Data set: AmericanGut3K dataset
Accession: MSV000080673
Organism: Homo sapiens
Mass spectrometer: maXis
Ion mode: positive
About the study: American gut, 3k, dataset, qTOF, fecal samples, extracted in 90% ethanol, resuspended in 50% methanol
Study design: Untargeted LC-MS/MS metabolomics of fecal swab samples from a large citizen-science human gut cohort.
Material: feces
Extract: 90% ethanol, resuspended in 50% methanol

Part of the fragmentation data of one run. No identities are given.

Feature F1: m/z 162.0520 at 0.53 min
strong (>30%): 162.054
medium (5-30%): 113.961 114.111 115.964 119.049 139.981 144.042 145.057 157.040

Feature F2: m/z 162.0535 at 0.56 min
strong (>30%): 162.056
medium (5-30%): 106.063 116.047 133.977 134.059 135.983
weak (<5%): 121.030

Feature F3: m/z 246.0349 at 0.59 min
strong (>30%): 246.037
medium (5-30%): 118.083 124.091 132.059 139.108 148.100 189.020 204.928 218.048 222.970 227.036

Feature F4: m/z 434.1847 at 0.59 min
strong (>30%): 127.089 161.010 169.098 170.095 212.152 217.864 223.034 229.063 232.059 240.183 249.079 254.034 291.121 306.117 332.132 378.905 380.810 387.229

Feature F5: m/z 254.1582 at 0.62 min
strong (>30%): 195.112 254.160
medium (5-30%): 130.082 167.114 176.927 197.129 237.019
weak (<5%): 140.914 165.067 189.048 193.092 194.123 212.125 231.937 232.128 234.941 237.128 249.092

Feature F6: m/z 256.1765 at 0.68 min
strong (>30%): 256.177
medium (5-30%): 140.069 169.135 170.145 179.055 186.776 195.974 196.115 197.129 211.152 237.238 253.778 254.159
weak (<5%): 173.017 202.085 207.005 239.144 246.108

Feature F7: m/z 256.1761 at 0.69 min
strong (>30%): 256.176
medium (5-30%): 169.129 183.911 197.127
weak (<5%): 95.067 108.078 127.089 159.964 176.078 203.947 226.944 237.231 238.106 238.150 241.298 243.082 244.030 254.106

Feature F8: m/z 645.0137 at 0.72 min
strong (>30%): 548.197 613.209 620.918 645.016
medium (5-30%): 177.165 465.024 499.964 510.896 517.890 532.070 602.018 603.883 604.015 635.820

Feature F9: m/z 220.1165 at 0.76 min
strong (>30%): 90.053 202.108 220.116
medium (5-30%): 113.054 116.032 121.063 124.073 132.100 147.091 175.083 180.908 184.097 185.101 195.073 195.912 195.943 205.148 215.993

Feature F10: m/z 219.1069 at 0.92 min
strong (>30%): 90.055 217.100 219.108
medium (5-30%): 99.123 101.000 134.955 161.005 163.002 178.108 182.081 187.001 196.922

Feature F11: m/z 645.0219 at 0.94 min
strong (>30%): 220.816 266.928 374.914 387.008 449.808 501.999 516.313 518.582 588.061 597.982 622.013 641.461

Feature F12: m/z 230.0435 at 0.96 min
strong (>30%): 143.008 159.967 174.976 205.985 219.020

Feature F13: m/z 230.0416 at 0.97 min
strong (>30%): 110.074 139.008 139.074 150.980 188.997 209.009

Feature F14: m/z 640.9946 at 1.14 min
strong (>30%): 162.919 197.924 204.978 282.208 337.194 359.238 405.967 415.975 488.780 500.696 526.385 546.973 551.390 581.143 583.019 622.032 624.709 631.691

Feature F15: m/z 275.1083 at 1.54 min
strong (>30%): 275.109
medium (5-30%): 84.960 188.967 189.157 201.048 231.082 259.106
weak (<5%): 147.026 156.886 163.064 175.050 220.881 266.911

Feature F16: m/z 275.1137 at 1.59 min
strong (>30%): 275.111
medium (5-30%): 84.043 137.964 201.929 214.917 232.927 250.727 250.998 258.977

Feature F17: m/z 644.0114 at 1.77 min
strong (>30%): 644.013
medium (5-30%): 209.083 237.128 268.919 350.936 361.012 375.783 448.898 504.806 534.887 535.445 551.375 570.765 602.030 617.760 622.009 641.002 642.007

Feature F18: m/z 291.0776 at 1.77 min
strong (>30%): 289.087 291.078
medium (5-30%): 133.104 167.105 195.056 204.990 221.074 222.009 231.066 265.019 266.863 269.945 273.214 280.921
weak (<5%): 245.127 246.903

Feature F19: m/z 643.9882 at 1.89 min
strong (>30%): 324.855 329.961 375.178 420.774 435.233 489.032 595.816 603.041 622.316 640.994
medium (5-30%): 155.974 289.947 297.960 379.124 503.399 628.826 641.491 642.009

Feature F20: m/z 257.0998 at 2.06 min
strong (>30%): 257.098
medium (5-30%): 103.120 156.984 160.906 187.987 192.862 195.030 217.110 227.116 230.010 237.981 244.062
weak (<5%): 254.959

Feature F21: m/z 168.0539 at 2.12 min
strong (>30%): 168.052
medium (5-30%): 84.956 97.028 102.022 102.945 125.989 126.041 133.014 135.048 139.050 144.961 155.043 162.005

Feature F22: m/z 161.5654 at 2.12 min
strong (>30%): 126.043 139.052 145.015 148.052
medium (5-30%): 106.989 117.070 118.999 136.050 144.100 148.108

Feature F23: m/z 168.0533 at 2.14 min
strong (>30%): 168.054
medium (5-30%): 84.958 126.043 135.048 146.044 148.052
weak (<5%): 89.058 100.987 102.969 116.961 117.037 122.038 137.012 139.047 143.997 144.083 152.103 160.056

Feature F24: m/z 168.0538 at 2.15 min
strong (>30%): 168.053
medium (5-30%): 84.960 100.026 113.037 126.046 133.032 139.052 148.055 155.046
weak (<5%): 102.970 105.068 114.970 125.991 135.047 136.050 140.056 143.996 145.015

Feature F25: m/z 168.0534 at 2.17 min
strong (>30%): 168.054
medium (5-30%): 84.957 102.972 113.034 124.089 125.989 139.042 143.998 151.094 165.938
weak (<5%): 163.026

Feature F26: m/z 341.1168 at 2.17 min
strong (>30%): 341.116
medium (5-30%): 165.084 177.110 190.878 241.125 243.094 249.043 251.151 272.147 273.136 294.177 297.150 301.130 311.176 328.053 332.215 339.111
weak (<5%): 276.006

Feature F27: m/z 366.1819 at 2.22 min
strong (>30%): 347.169
medium (5-30%): 166.047 171.133 185.115 222.973 254.146 257.883 264.066 295.148 296.873 306.957 311.121 318.123 335.120 337.193 348.150 364.162 366.183

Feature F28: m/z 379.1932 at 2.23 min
strong (>30%): 379.193
medium (5-30%): 79.055 93.066 100.074 149.023 195.036 215.057 238.951 314.848 319.133 337.201 349.220 352.999 355.166 361.149 374.033 377.148 377.193

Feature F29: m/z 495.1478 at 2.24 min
strong (>30%): 495.150
medium (5-30%): 81.068 114.071 125.057 224.094 238.938 239.092 280.890 328.861 347.179 373.230 375.066 375.192 408.215 458.478 468.481 492.178 493.211

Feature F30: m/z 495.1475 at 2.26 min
strong (>30%): 495.149
medium (5-30%): 156.076 185.115 243.111 283.114 309.159 375.189 416.222 429.401 442.224 493.131
weak (<5%): 142.937 165.103 206.927 235.049 239.085 310.096 479.234

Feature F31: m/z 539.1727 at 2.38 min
strong (>30%): 539.172
medium (5-30%): 91.050 173.089 221.095 226.081 239.090 240.091 338.125 346.124 419.231 437.232 504.050 536.235
weak (<5%): 225.942 235.053 315.051 460.223 473.226

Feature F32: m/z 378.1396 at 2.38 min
strong (>30%): 319.138
medium (5-30%): 136.114 142.047 152.106 177.041 227.197 250.221 251.085 265.061 279.894 294.244 307.967 317.311 331.892 348.804 361.188 372.793 376.207

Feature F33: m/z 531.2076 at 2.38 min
strong (>30%): 437.234
medium (5-30%): 133.087 145.098 172.083 181.060 201.073 217.057 231.119 266.962 300.146 324.096 425.081 438.235 452.223 453.199 464.876 485.133 528.263

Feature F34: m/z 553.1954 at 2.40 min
strong (>30%): 553.196
medium (5-30%): 135.035 136.084 150.971 247.082 265.043 287.149 318.152 325.118 327.139 369.179 473.192 486.923 491.064 494.708 526.924 541.076 551.146

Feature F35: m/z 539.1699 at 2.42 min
strong (>30%): 539.171
medium (5-30%): 79.022 100.925 158.004 239.084 271.043 272.067 419.217 419.238 422.829 432.458 439.217 439.242 439.968 466.912 470.379 523.239 537.122

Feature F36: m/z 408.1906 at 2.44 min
strong (>30%): 408.192
medium (5-30%): 119.839 224.106 314.050 352.967 362.131 363.167
weak (<5%): 115.081 132.953 140.016 207.060 335.083 341.069 347.290 354.993 401.157 406.176 406.244

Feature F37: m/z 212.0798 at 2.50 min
strong (>30%): 139.052 183.077 212.081
medium (5-30%): 110.848 117.036 126.044 133.100 152.058 161.066 162.065 181.036 181.140 193.123
weak (<5%): 121.005 133.019 148.057 165.005 187.026

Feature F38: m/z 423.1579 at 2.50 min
strong (>30%): 421.165 423.158
medium (5-30%): 363.157
weak (<5%): 140.078 162.969 189.047 198.970 207.103 233.069 250.937 251.056 277.089 305.156 310.100 364.161 365.153 393.961 409.279

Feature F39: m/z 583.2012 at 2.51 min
strong (>30%): 583.204
medium (5-30%): 122.102 151.099 170.055 184.167 185.951 212.129 220.868 339.046 354.179 380.983 463.256 465.133 481.262 483.266 500.913 528.007 581.236

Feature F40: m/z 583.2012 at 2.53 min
strong (>30%): 583.201
medium (5-30%): 155.066 176.018 195.027 215.061 233.109 321.120 355.209 448.820 463.246 464.259 483.262 497.209 513.998 539.950 558.016 567.269 581.244

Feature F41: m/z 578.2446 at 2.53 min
strong (>30%): 481.263
medium (5-30%): 170.111 203.023 247.930 344.089 365.152 401.024 438.150 474.433 482.274 483.261 487.906 495.238 529.588 540.045 541.963 562.276 576.321

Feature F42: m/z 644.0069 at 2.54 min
strong (>30%): 641.234 642.243 644.010
medium (5-30%): 212.043 258.017 431.117 436.505 438.923 443.245 450.819 461.170 481.217 518.724 603.056 623.362 625.272 627.159 640.996

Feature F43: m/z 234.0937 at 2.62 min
strong (>30%): 234.091
medium (5-30%): 139.051 160.043 162.068 168.055 181.045 183.075 196.085
weak (<5%): 126.046 152.054 156.883 159.047 166.009 177.044 177.061 182.056 207.059 214.034

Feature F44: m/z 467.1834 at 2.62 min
strong (>30%): 465.195 467.185
medium (5-30%): 251.080 407.187
weak (<5%): 137.065 157.071 171.029 201.065 205.069 207.052 215.065 240.960 266.991 277.091 349.192 364.166 458.560 464.179

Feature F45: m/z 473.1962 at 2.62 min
strong (>30%): 473.198
medium (5-30%): 187.154 195.058 331.155 387.200 415.251 471.218
weak (<5%): 103.042 143.120 178.113 215.064 246.992 252.143 404.148 424.016 430.151 439.506 454.226

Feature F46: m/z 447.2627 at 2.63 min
strong (>30%): 429.232
medium (5-30%): 89.059 103.038 133.085 147.065 177.111 191.091 393.209 430.232 447.263
weak (<5%): 175.096 221.136 235.117 279.147 323.171 383.224 411.218 431.238

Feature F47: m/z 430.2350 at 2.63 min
strong (>30%): 89.059 133.084 415.254
medium (5-30%): 87.042 103.037 131.069 147.063 163.096 175.098 177.112 191.091 221.138 371.228 416.253 430.241
weak (<5%): 235.116 327.200 411.242

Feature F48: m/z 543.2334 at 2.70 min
strong (>30%): 251.077 497.224 541.283
medium (5-30%): 177.101 189.048 230.082 233.072 259.090 363.111 454.212 481.276 498.230 499.195 499.232 515.826 523.263 524.289 525.222

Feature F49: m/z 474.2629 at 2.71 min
strong (>30%): 89.059 133.085 459.280
medium (5-30%): 103.038 177.110 221.137 460.282
weak (<5%): 87.043 131.070 191.090 235.115 265.162 309.190 371.231 415.253

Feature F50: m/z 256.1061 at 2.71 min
strong (>30%): 205.093 256.104
medium (5-30%): 113.036 119.069 133.014 138.034 146.043 152.063 161.061 168.057 174.080 177.042 181.059 182.054 183.077 191.966 196.074 233.066

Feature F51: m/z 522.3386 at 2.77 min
strong (>30%): 89.059 133.085 503.306 520.332
medium (5-30%): 177.110 221.137 504.309 522.337
weak (<5%): 87.043 134.089 265.163 283.175 309.191 459.278 505.312

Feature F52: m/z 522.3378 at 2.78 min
strong (>30%): 89.059 133.085 503.306 520.333
medium (5-30%): 177.111 221.138 504.310 522.339
weak (<5%): 87.043 265.163 283.175 309.189 353.215 415.252 459.277 505.312

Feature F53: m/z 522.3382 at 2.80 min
strong (>30%): 89.059 133.085 503.306 520.332
medium (5-30%): 177.111 221.136 504.310 505.312 522.338
weak (<5%): 87.044 134.089 175.097 239.148 265.163 309.189 327.204 353.220 459.282

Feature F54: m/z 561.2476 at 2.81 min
strong (>30%): 561.248
medium (5-30%): 89.058 143.013 177.059 191.025 242.070 476.571 484.246 503.311 517.279 541.240
weak (<5%): 147.068 213.077 306.114 399.179 481.155 507.064 511.792

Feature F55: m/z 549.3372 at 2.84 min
strong (>30%): 89.059 133.085 177.111 547.332
medium (5-30%): 131.069 221.138 265.163 309.188 549.337
weak (<5%): 87.042 90.061 134.089 175.094 178.114 283.173 353.217 459.276 503.305

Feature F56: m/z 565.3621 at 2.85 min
strong (>30%): 89.059 133.085 547.332 565.362
medium (5-30%): 177.111 221.137 548.335 549.334
weak (<5%): 87.044 90.062 131.069 134.088 175.095 178.114 265.166 309.191 353.214 503.305

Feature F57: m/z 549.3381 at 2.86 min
strong (>30%): 89.059 133.085 177.111 547.332
medium (5-30%): 87.043 134.088 221.136 265.164 309.190 353.215 503.305 549.339
weak (<5%): 131.069 175.097 178.115 283.175 327.201 459.276

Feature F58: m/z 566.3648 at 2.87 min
strong (>30%): 89.059 133.085 547.333 564.360
medium (5-30%): 177.111 548.334 566.363
weak (<5%): 87.043 134.088 221.138 265.162 309.189 549.338

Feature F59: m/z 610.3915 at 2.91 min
strong (>30%): 591.358 608.386
medium (5-30%): 89.059 133.085 177.112 592.362 610.391
weak (<5%): 87.045 178.117 221.138 593.362

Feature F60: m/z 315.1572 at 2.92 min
strong (>30%): 315.156
medium (5-30%): 277.090 293.142
weak (<5%): 89.058 133.083 144.076 151.097 163.029 166.089 177.109 188.105 189.044 207.053 218.095 225.060 232.135 251.080 307.169

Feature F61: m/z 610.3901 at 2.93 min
strong (>30%): 591.358 608.386
medium (5-30%): 89.059 133.085 177.111 592.360 610.392
weak (<5%): 87.043 221.138 265.164 593.364

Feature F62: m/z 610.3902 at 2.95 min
strong (>30%): 591.358 608.385
medium (5-30%): 89.059 133.085 177.111 592.361 610.391
weak (<5%): 87.043 175.096 221.137 593.363

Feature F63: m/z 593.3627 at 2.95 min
strong (>30%): 89.059 133.085 177.111 591.359
medium (5-30%): 178.114 221.137 265.163 309.191 353.215 593.366
weak (<5%): 87.043 131.069 134.088 175.096 283.175 371.225 397.240 547.333

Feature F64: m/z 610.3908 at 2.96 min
strong (>30%): 133.085 591.359 608.385
medium (5-30%): 89.059 177.111 592.360
weak (<5%): 87.043 134.087 593.366 610.391

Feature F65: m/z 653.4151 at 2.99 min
strong (>30%): 89.059 133.085 635.383 636.389 653.415
medium (5-30%): 177.111 221.137 265.162 637.388
weak (<5%): 87.043 131.068 175.098 178.111 397.242 591.355

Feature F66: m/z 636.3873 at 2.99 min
strong (>30%): 89.059 133.085 177.111 636.387
medium (5-30%): 87.042 221.137 265.161 283.173 353.219 371.227 397.243
weak (<5%): 90.064 107.068 131.068 134.091 309.194 441.268 547.331

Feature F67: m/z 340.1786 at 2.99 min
strong (>30%): 340.178
weak (<5%): 89.061 129.050 133.086 143.067 145.080 166.091 167.093 176.095 177.113 179.028 254.140 264.109 329.672 337.175 337.675 338.170 338.672

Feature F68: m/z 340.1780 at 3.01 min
strong (>30%): 340.178
weak (<5%): 89.058 99.992 120.084 133.086 144.073 166.088 177.114 188.103 209.090 329.688 337.657 338.169

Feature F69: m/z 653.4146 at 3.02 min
strong (>30%): 89.059 133.085 635.385 653.416
medium (5-30%): 177.111 221.139 636.388 637.388
weak (<5%): 87.043 90.063 131.069 134.087 175.095 178.113 309.191 353.216 397.245 441.269

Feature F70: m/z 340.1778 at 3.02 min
strong (>30%): 340.178
weak (<5%): 87.045 89.060 133.086 144.077 151.200 166.059 166.089 173.074 185.067 188.106 249.130 266.170 304.067 337.156 337.672 338.176 338.668

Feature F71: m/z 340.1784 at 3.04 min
strong (>30%): 340.178
weak (<5%): 80.054 89.057 124.080 133.083 134.087 139.067 177.119 191.045 196.080 210.045 233.056 251.083 270.866 280.188 327.093 329.658 338.166

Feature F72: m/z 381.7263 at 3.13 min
strong (>30%): 89.059 133.085 144.076 166.089 177.110 188.103 210.115 373.215
medium (5-30%): 102.067 175.094 207.054 221.136 232.127 251.078 254.143 277.096 362.220 373.718

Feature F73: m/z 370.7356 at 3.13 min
strong (>30%): 89.059 133.085 155.097 177.112
medium (5-30%): 87.042 90.061 102.068 124.081 134.087 144.073 146.093 166.089 199.123 221.139 243.151 265.163 362.225 369.180

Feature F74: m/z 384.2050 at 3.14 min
strong (>30%): 384.205
medium (5-30%): 89.060 188.103 382.197
weak (<5%): 87.043 90.062 131.068 133.085 144.076 166.089 177.115 207.054 232.127 233.064 366.772 373.216 373.717 381.700
